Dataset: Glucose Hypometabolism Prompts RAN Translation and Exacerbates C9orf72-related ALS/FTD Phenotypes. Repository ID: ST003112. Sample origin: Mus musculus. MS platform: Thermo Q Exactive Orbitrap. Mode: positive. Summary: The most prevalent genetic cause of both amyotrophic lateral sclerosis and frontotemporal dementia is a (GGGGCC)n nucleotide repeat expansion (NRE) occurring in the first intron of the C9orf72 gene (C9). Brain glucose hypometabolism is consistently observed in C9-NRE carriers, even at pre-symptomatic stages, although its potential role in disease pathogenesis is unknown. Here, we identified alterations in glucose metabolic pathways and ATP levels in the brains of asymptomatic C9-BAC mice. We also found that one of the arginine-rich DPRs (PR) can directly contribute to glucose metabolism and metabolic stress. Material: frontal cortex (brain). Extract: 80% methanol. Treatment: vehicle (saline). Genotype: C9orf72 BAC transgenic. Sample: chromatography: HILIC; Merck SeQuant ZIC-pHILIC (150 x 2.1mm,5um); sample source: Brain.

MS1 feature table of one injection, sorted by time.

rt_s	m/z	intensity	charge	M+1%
324	172.115	1.0e5	-	-
324	478.973	4.3e4	-	-
324	494.316	3.8e4	-	-
324	211.125	3.6e4	-	-
325	128.953	3.1e5	-	-
325	347.148	2.8e5	-	-
325	248.169	1.9e5	-	-
325	276.179	1.4e5	-	-
325	266.195	1.1e5	-	-
325	155.081	9.2e4	-	-
325	103.086	7.1e4	-	-
325	316.160	5.8e4	-	-
325	611.051	4.6e4	-	-
325	669.139	3.5e4	-	-
326	144.927	9.1e4	-	-
326	270.153	9.1e4	-	-
326	371.079	7.1e4	-	-
326	137.070	5.8e4	-	-
326	168.945	4.5e4	-	-
326	147.076	3.7e4	-	-
326	373.078	3.7e4	-	-
326	316.079	3.3e4	-	-
326	684.199	3.1e4	-	-
326	301.138	3.0e4	-	-
326	626.061	2.9e4	-	-
326	180.101	2.5e4	-	-
328	115.063	1.2e5	-	-
328	186.123	1.2e5	-	-
328	797.494	7.8e4	-	-
328	176.139	5.7e4	-	-
328	136.070	4.6e4	-	-
328	122.060	4.0e4	-	-
328	212.148	3.6e4	-	-
328	239.009	3.6e4	-	-
328	265.117	3.4e4	-	-
328	208.127	3.2e4	-	-
328	195.148	2.2e4	-	-
329	381.161	2.4e5	1	12
329	196.096	2.1e5	1	10
329	114.060	9.0e4	-	-
329	253.127	6.8e4	-	-
329	508.323	5.8e4	-	-
329	687.931	5.7e4	-	-
329	494.016	3.8e4	-	-
329	621.390	2.8e4	-	-
329	164.091	2.5e4	-	-
329	170.080	2.5e4	-	-
329	140.081	2.4e4	-	-
329	240.064	2.4e4	-	-
329	184.107	2.3e4	-	-
329	186.148	2.2e4	-	-
329	168.112	2.2e4	-	-
330	249.120	2.3e5	1	10
330	304.174	4.0e4	-	-
330	371.166	3.2e4	-	-
330	168.076	3.0e4	-	-
330	665.918	2.9e4	-	-
330	169.133	2.6e4	-	-
330	275.109	2.5e4	-	-
330	643.905	2.3e4	-	-
330	131.117	1.8e4	-	-
331	284.170	2.9e4	-	-
331	886.046	2.5e4	-	-
331	106.050	2.0e4	-	-
333	193.143	3.8e4	-	-
333	145.985	2.4e4	-	-
333	179.994	1.9e4	-	-
334	74.096	3.5e5	-	-
334	270.169	2.1e5	1	14
334	138.054	4.9e4	-	-
334	274.164	4.4e4	-	-
334	146.080	3.7e4	-	-
334	222.148	2.3e4	-	-
334	195.087	2.0e4	-	-
334	159.099	1.9e4	-	-
334	271.165	1.8e4	-	-
334	184.111	1.8e4	-	-
335	210.133	1.2e5	-	-
335	170.117	7.6e4	-	-
335	271.091	4.6e4	-	-
335	254.174	4.2e4	-	-
335	842.523	3.0e4	-	-
335	246.180	3.0e4	-	-
335	327.007	2.6e4	-	-
335	640.736	2.4e4	-	-
335	179.117	1.8e4	-	-
337	114.060	2.3e5	-	-
337	114.072	1.4e5	1	9
337	188.127	8.6e4	-	-
337	289.046	4.8e4	-	-
337	119.060	2.9e4	-	-
337	244.931	2.4e4	-	-
337	199.056	2.3e4	-	-
337	153.077	2.2e4	-	-
337	294.036	1.8e4	-	-
338	177.074	1.9e5	1	11
338	199.122	5.3e4	-	-
338	248.163	3.6e4	-	-
338	776.483	3.3e4	-	-
338	710.445	3.1e4	-	-
